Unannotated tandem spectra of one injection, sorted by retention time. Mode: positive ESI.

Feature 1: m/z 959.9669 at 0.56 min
large at m/z 959.965.
medium at m/z 645.883 / 685.086 / 706.943.
small at m/z 145.038 / 393.860 / 471.173 / 651.717 / 666.846 / 671.567 / 681.616 / 787.303 / 789.983 / 885.722.

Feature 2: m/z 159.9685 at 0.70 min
large at m/z 141.960 / 159.969.
medium at m/z 97.969 / 113.968 / 115.039 / 121.991 / 128.945 / 130.039 / 133.984 / 136.951 / 142.942.
small at m/z 131.972 / 134.999 / 153.952.

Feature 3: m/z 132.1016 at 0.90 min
large at m/z 86.098 / 132.100.
medium at m/z 84.960 / 102.974 / 104.008 / 111.125.
small at m/z 122.019.

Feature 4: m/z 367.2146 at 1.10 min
large at m/z 337.205 / 339.216.
medium at m/z 169.980 / 298.912 / 318.158 / 319.190 / 320.206 / 321.146 / 321.203 / 338.214 / 340.221 / 357.221 / 358.227 / 359.247.

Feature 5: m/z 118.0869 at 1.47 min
large at m/z 118.087.
medium at m/z 98.976.

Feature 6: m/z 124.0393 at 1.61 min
large at m/z 124.037.
small at m/z 88.026 / 113.959 / 120.981.

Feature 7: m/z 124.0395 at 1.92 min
large at m/z 124.040.
small at m/z 90.952 / 95.945 / 99.953 / 100.991 / 122.021.

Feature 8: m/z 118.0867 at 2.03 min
large at m/z 118.087.
small at m/z 80.008 / 85.947.

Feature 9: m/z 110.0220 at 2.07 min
large at m/z 87.006 / 96.011 / 98.017 / 99.012.
medium at m/z 97.008.

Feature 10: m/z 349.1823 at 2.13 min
large at m/z 349.182.
medium at m/z 86.098 / 153.038 / 220.989 / 232.878 / 241.182 / 254.075 / 261.080 / 272.108 / 309.155 / 322.273 / 323.178 / 327.175 / 342.003.

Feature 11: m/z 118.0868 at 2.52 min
large at m/z 118.086.
small at m/z 107.025.

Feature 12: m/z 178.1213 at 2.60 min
large at m/z 178.121.
medium at m/z 109.101 / 119.049 / 149.011 / 155.031 / 161.094.
small at m/z 112.906 / 131.007 / 150.974 / 167.025 / 167.917.

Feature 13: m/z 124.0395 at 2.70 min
large at m/z 124.041.
small at m/z 121.040.

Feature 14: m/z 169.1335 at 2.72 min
large at m/z 142.122 / 148.018 / 169.132.
medium at m/z 86.018 / 86.954 / 123.111 / 131.024 / 141.036 / 143.126 / 147.989 / 151.010 / 151.040 / 151.080 / 152.053.

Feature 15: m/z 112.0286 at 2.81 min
large at m/z 112.028.
medium at m/z 84.013 / 93.020 / 97.009 / 106.029 / 107.019.
small at m/z 75.011 / 100.943.

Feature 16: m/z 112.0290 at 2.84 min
large at m/z 93.024 / 112.028.
medium at m/z 90.949 / 99.022 / 100.020 / 110.024.

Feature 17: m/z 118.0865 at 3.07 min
large at m/z 118.089.
medium at m/z 100.077 / 113.022.
small at m/z 76.935.

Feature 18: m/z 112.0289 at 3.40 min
large at m/z 93.022 / 112.029.
medium at m/z 75.012 / 84.020 / 98.018 / 102.026 / 107.015 / 108.959.

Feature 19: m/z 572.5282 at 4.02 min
large at m/z 526.506.
medium at m/z 131.005 / 193.095 / 261.991 / 288.980 / 301.238 / 322.933 / 326.917 / 335.192 / 335.333 / 359.068 / 369.366 / 377.388 / 563.973.

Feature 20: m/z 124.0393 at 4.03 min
large at m/z 124.040.
medium at m/z 123.055 / 124.088.
small at m/z 123.034.

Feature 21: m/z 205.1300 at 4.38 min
large at m/z 205.129.
medium at m/z 87.046 / 97.991 / 99.064 / 121.961 / 162.973 / 163.111 / 174.107 / 178.122.
small at m/z 95.087 / 174.985 / 187.984 / 193.066 / 202.990.

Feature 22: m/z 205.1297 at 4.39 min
large at m/z 205.129.
medium at m/z 121.071 / 141.034 / 146.997 / 158.078 / 162.971 / 169.976 / 198.034 / 203.071.
small at m/z 103.023 / 145.008 / 163.018 / 178.119 / 191.085.

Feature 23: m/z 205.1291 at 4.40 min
large at m/z 205.127.
medium at m/z 143.069 / 149.136 / 157.991 / 160.997 / 163.115 / 178.118 / 180.039 / 185.973 / 189.168.
small at m/z 121.962 / 153.018 / 167.020.

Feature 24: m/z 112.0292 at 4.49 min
large at m/z 93.022 / 112.029.
medium at m/z 80.015 / 98.018 / 100.014.
small at m/z 75.013.

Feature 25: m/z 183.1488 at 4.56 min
large at m/z 156.134 / 159.968 / 183.146.
medium at m/z 97.969 / 113.965 / 124.049 / 126.062 / 131.001 / 143.086 / 145.034 / 149.014 / 157.140 / 174.984 / 178.999.

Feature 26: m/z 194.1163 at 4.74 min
large at m/z 194.120.
medium at m/z 135.042 / 149.014 / 156.970 / 157.071.
small at m/z 134.995 / 147.087 / 151.928 / 165.007.

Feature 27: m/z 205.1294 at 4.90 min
large at m/z 205.129.
medium at m/z 117.000 / 149.032 / 151.021 / 157.011 / 168.977 / 181.025 / 186.082 / 199.002 / 200.028.
small at m/z 122.062 / 183.022.

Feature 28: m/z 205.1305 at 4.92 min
large at m/z 205.131.
medium at m/z 130.991 / 165.007 / 167.019 / 169.045 / 177.037 / 178.119 / 179.000 / 186.994 / 195.120 / 203.125.
small at m/z 164.938 / 194.164.

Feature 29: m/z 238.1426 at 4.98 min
large at m/z 178.124 / 238.143.
medium at m/z 179.131.
small at m/z 83.089 / 131.004 / 150.130 / 167.024 / 176.995 / 194.060 / 198.965 / 200.070 / 206.040 / 218.994 / 236.179.

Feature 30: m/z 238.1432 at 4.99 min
large at m/z 238.143.
medium at m/z 178.121 / 179.123.
small at m/z 130.990 / 135.109 / 137.019 / 148.049 / 149.092 / 176.975 / 206.120 / 210.159 / 216.154 / 219.025 / 219.048.

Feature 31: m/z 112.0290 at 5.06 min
large at m/z 93.023 / 112.028.
medium at m/z 84.020 / 88.022 / 97.025 / 100.018 / 107.006 / 107.025 / 110.025.

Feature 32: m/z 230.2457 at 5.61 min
large at m/z 230.248.
medium at m/z 106.070 / 141.051 / 149.009 / 169.048 / 174.991 / 182.158 / 190.998 / 195.062 / 204.014 / 212.124 / 226.848.
small at m/z 187.996.

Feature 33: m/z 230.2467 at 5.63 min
large at m/z 230.245.
medium at m/z 84.046 / 109.061 / 112.989 / 154.986 / 166.982 / 172.012 / 193.122 / 207.144 / 226.015.
small at m/z 106.002 / 190.034 / 211.070.

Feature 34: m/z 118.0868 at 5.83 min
large at m/z 118.087.
medium at m/z 98.520.

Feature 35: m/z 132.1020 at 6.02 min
large at m/z 86.099 / 132.100.
medium at m/z 112.029.
small at m/z 85.979 / 87.103 / 92.906 / 93.022 / 99.020 / 106.031 / 122.019 / 130.039.

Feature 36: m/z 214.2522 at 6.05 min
large at m/z 129.055 / 140.033 / 149.938 / 162.997 / 172.959 / 174.947 / 186.028.

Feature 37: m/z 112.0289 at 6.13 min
large at m/z 112.030.
medium at m/z 79.019 / 84.018 / 99.020.
small at m/z 82.983 / 88.023 / 93.020 / 97.031 / 100.016.

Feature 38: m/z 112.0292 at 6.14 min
large at m/z 93.022 / 112.029.
medium at m/z 88.025 / 100.014 / 106.033 / 107.023 / 110.032.
small at m/z 98.008 / 99.022 / 100.989 / 110.017.

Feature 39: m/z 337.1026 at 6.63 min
large at m/z 337.105.
medium at m/z 190.037 / 218.070 / 335.153.
small at m/z 130.999 / 158.929 / 167.020 / 183.009 / 187.028 / 207.137 / 254.991 / 284.186 / 329.080 / 335.297.

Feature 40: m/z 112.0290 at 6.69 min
large at m/z 112.029.
medium at m/z 88.023 / 93.022 / 97.029 / 98.007 / 98.020 / 99.023 / 100.015 / 102.026 / 103.024 / 107.011 / 107.026.
small at m/z 94.945 / 109.028.

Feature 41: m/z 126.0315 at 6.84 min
large at m/z 84.960.
medium at m/z 108.044 / 112.965 / 114.025 / 116.971 / 124.038 / 126.033.
small at m/z 108.913.

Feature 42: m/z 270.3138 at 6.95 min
large at m/z 270.313.
medium at m/z 141.095 / 144.001 / 158.190 / 159.009 / 188.027 / 195.023 / 233.051.
small at m/z 172.018 / 176.981 / 185.035 / 224.135 / 228.990 / 250.033.

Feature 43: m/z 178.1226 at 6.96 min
large at m/z 178.125.
medium at m/z 119.049 / 128.027 / 131.004 / 137.093 / 149.010 / 154.945 / 157.101 / 162.097 / 163.097 / 167.021 / 169.985.
small at m/z 76.928 / 162.128.

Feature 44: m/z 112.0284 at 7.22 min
large at m/z 112.029.
medium at m/z 88.021 / 93.021 / 98.018 / 100.991 / 109.021.
small at m/z 84.016 / 94.021 / 95.061 / 97.011 / 105.010 / 105.981 / 107.024 / 110.028.

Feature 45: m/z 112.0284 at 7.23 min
large at m/z 99.022 / 112.029.
medium at m/z 79.997 / 91.025 / 93.020 / 98.012 / 100.035 / 106.029 / 109.005 / 110.017.
small at m/z 89.055 / 106.013.

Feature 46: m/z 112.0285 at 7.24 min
large at m/z 97.011 / 112.030.
medium at m/z 89.015 / 90.952 / 93.021 / 97.029 / 98.012 / 99.026 / 101.009 / 106.029 / 109.021.
small at m/z 79.019 / 84.019 / 107.012.

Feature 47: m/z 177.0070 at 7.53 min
large at m/z 131.003 / 149.012 / 167.020.
medium at m/z 119.048 / 120.983 / 122.074 / 136.112 / 150.015 / 151.936 / 158.019 / 159.011.

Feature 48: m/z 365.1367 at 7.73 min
large at m/z 365.135.
medium at m/z 363.239.
small at m/z 176.952 / 185.150 / 194.038 / 210.001 / 258.988 / 302.023 / 319.211 / 321.156 / 329.131 / 340.217 / 341.249 / 342.056.

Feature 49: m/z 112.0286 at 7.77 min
large at m/z 93.022 / 112.028.
medium at m/z 88.006 / 88.024 / 97.030 / 99.018 / 102.021 / 106.012.
small at m/z 89.017 / 102.959 / 107.006.

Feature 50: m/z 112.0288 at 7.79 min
large at m/z 112.029.
medium at m/z 75.013 / 82.981 / 84.019 / 88.027 / 93.022 / 94.858 / 98.023 / 99.026 / 103.020 / 107.026.
small at m/z 97.010.

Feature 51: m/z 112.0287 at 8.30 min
large at m/z 112.030.
medium at m/z 90.017 / 93.025 / 95.020 / 97.009 / 99.020.
small at m/z 84.019 / 88.007 / 88.024 / 91.008 / 98.020 / 98.984 / 106.019.

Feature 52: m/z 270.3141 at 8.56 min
large at m/z 270.312.
medium at m/z 115.999 / 167.024 / 195.017 / 229.935 / 238.151 / 243.144 / 251.234.
small at m/z 99.119 / 131.003 / 135.004 / 234.053 / 246.992 / 266.996.

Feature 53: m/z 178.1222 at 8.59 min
large at m/z 178.120.
medium at m/z 119.049 / 131.002 / 135.093 / 149.013 / 155.973 / 167.017 / 172.028.
small at m/z 120.054 / 123.116 / 138.907 / 142.995.

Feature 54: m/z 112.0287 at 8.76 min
large at m/z 89.003 / 93.021 / 99.023 / 106.017 / 112.029.
medium at m/z 79.022 / 84.018 / 88.004 / 97.011 / 97.029 / 100.033 / 101.011 / 101.946 / 107.025.

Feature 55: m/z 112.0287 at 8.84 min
large at m/z 93.023 / 112.030.
medium at m/z 84.015 / 97.011 / 98.010 / 106.017 / 107.017 / 109.020.
small at m/z 88.006 / 89.016 / 90.948 / 100.011 / 109.878 / 110.017.

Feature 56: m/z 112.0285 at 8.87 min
large at m/z 89.005 / 93.021 / 97.010 / 98.020 / 107.026 / 109.017 / 112.030.
medium at m/z 75.013 / 87.993 / 90.015 / 95.050 / 99.021 / 100.998 / 106.016.

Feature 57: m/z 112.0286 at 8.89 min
large at m/z 88.005 / 88.025 / 97.009 / 106.016 / 112.029.
medium at m/z 75.010 / 84.022 / 89.005 / 93.020 / 97.028 / 99.022 / 100.034 / 101.001 / 109.021.

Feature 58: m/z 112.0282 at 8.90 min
large at m/z 93.021 / 98.003 / 100.012 / 112.030.
medium at m/z 84.013 / 88.006 / 88.026 / 89.004 / 90.015 / 102.037 / 106.016 / 107.024 / 109.017 / 110.020.

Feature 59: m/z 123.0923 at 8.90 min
large at m/z 113.964.

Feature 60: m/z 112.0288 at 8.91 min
large at m/z 75.014 / 88.024 / 97.034 / 98.017 / 100.012 / 106.014 / 112.031.
medium at m/z 80.012 / 86.979 / 88.006 / 88.953 / 97.009 / 107.028 / 110.017.

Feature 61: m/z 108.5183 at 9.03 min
large at m/z 87.006 / 96.012.
medium at m/z 84.019 / 87.026 / 90.953 / 95.014 / 98.905 / 102.027 / 104.014 / 105.014.
small at m/z 96.112.

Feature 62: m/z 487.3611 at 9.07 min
large at m/z 487.361.
small at m/z 152.012 / 185.054 / 252.071 / 262.975 / 311.165 / 326.265 / 331.111 / 339.287 / 374.008 / 394.729 / 453.173 / 458.925 / 475.235.

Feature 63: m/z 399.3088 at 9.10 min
large at m/z 399.308.
medium at m/z 291.887 / 333.017 / 334.149.
small at m/z 161.011 / 197.077 / 204.061 / 236.048 / 245.969 / 292.195 / 317.195 / 343.113 / 346.914 / 371.045.

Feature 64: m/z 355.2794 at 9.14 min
large at m/z 355.283.
medium at m/z 178.892 / 261.229 / 265.255 / 269.938 / 288.089 / 288.931 / 295.041 / 312.262 / 313.164 / 353.113.
small at m/z 263.231 / 287.017 / 329.007.

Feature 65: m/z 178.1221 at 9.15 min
large at m/z 178.120.
medium at m/z 134.984 / 149.011 / 151.020 / 164.077.
small at m/z 137.119 / 153.935 / 155.930.

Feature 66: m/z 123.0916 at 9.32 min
large at m/z 79.052 / 106.029 / 113.959 / 123.092.

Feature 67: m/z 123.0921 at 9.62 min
large at m/z 123.092.
medium at m/z 115.967 / 121.032.

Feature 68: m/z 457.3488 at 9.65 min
large at m/z 457.350.
medium at m/z 98.990 / 132.102 / 175.148 / 179.012 / 328.070 / 329.185 / 332.949 / 353.276 / 366.145 / 372.235 / 453.921 / 455.169.
small at m/z 167.047.

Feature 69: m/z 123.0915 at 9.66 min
large at m/z 83.062 / 84.963 / 88.028 / 119.028 / 123.092.

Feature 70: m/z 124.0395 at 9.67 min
large at m/z 124.038.
small at m/z 115.964.

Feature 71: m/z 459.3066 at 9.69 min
large at m/z 457.350 / 459.312.
small at m/z 217.033 / 227.021 / 235.044 / 252.142 / 263.240 / 292.925 / 311.995 / 349.276 / 358.304 / 396.052 / 417.227 / 446.833.

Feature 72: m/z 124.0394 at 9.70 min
large at m/z 124.039.
small at m/z 121.035.

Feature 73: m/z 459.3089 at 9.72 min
large at m/z 457.348 / 459.307.
small at m/z 80.951 / 81.070 / 148.087 / 176.066 / 228.093 / 240.912 / 315.764 / 320.952 / 337.207 / 395.690 / 400.972 / 420.076.

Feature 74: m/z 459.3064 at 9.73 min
large at m/z 457.312 / 457.351 / 459.306.
medium at m/z 313.211.
small at m/z 138.130 / 222.939 / 223.064 / 316.146 / 321.128 / 371.249 / 422.193 / 427.241 / 429.686 / 444.198.

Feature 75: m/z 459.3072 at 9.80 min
large at m/z 457.347 / 459.305.
small at m/z 208.005 / 235.093 / 239.041 / 243.111 / 311.248 / 318.807 / 331.223 / 373.016 / 379.234 / 414.264 / 422.264 / 428.275.

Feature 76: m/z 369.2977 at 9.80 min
large at m/z 369.298.
medium at m/z 118.105 / 163.000 / 238.101.
small at m/z 136.073 / 218.959 / 243.205 / 255.994 / 269.142 / 273.850 / 311.292 / 337.200 / 341.205 / 367.321.

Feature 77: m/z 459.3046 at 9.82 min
large at m/z 457.350 / 459.307.
small at m/z 135.011 / 192.019 / 222.957 / 244.079 / 355.220 / 362.252 / 394.139 / 408.225 / 412.242 / 419.171 / 421.242 / 440.301.

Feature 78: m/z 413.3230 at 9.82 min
large at m/z 413.325.
medium at m/z 232.920 / 371.262.
small at m/z 140.067 / 237.049 / 264.822 / 283.069 / 309.033 / 311.172 / 313.203 / 319.208 / 342.049 / 372.928 / 377.064.

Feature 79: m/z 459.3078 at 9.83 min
large at m/z 459.311.
medium at m/z 457.299 / 457.356.
small at m/z 170.123 / 250.023 / 285.240 / 321.230 / 322.921 / 339.118 / 343.129 / 376.291 / 378.323 / 395.053 / 430.286.

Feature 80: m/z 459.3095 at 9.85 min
large at m/z 457.344 / 459.310.
small at m/z 85.104 / 174.982 / 221.152 / 235.129 / 240.956 / 303.016 / 321.216 / 337.995 / 420.187 / 425.167 / 435.158 / 452.871.

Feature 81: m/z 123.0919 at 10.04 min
large at m/z 112.007 / 123.091.

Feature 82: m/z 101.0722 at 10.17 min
large at m/z 101.072.
medium at m/z 90.529 / 98.006.

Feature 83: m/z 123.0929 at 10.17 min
large at m/z 108.916 / 112.968 / 123.091.

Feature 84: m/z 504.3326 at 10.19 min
large at m/z 504.331.
medium at m/z 137.068 / 196.942 / 444.310 / 502.312.
small at m/z 124.082 / 172.106 / 190.121 / 273.840 / 332.155 / 361.234 / 378.178 / 425.224 / 467.210.

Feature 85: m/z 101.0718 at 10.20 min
large at m/z 101.073.
medium at m/z 79.021 / 98.009.

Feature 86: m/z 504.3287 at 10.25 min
large at m/z 504.326.
medium at m/z 236.129 / 502.307.
small at m/z 98.065 / 376.852 / 388.241 / 392.192 / 414.227 / 422.074 / 429.064 / 444.317 / 445.321 / 486.867 / 502.359.

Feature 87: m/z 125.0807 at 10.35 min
large at m/z 125.082.
medium at m/z 84.963.

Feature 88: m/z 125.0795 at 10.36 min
large at m/z 84.962 / 113.940 / 114.030 / 115.963 / 116.972.

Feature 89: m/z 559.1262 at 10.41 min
large at m/z 559.127.
medium at m/z 149.050 / 373.097.
small at m/z 141.114 / 225.057 / 235.927 / 299.062 / 312.789 / 338.813 / 371.095 / 372.089 / 374.097 / 489.652 / 535.803.

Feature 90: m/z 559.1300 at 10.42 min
large at m/z 559.129.
medium at m/z 373.093.
small at m/z 225.043 / 286.023 / 300.065 / 357.063 / 371.097 / 375.118 / 387.123 / 395.167 / 399.986 / 406.776 / 414.125 / 443.223.

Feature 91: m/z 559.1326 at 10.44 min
large at m/z 559.132.
medium at m/z 373.100.
small at m/z 223.057 / 225.060 / 229.011 / 287.002 / 297.088 / 301.059 / 356.072 / 357.057 / 371.103 / 372.102 / 539.245 / 556.517.

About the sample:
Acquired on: maXis
Method: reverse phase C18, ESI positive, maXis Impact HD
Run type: blank
Study: Steatohepatitis progresses to cancer via immunosuppression of HCC directed CD8+ T cells
Repository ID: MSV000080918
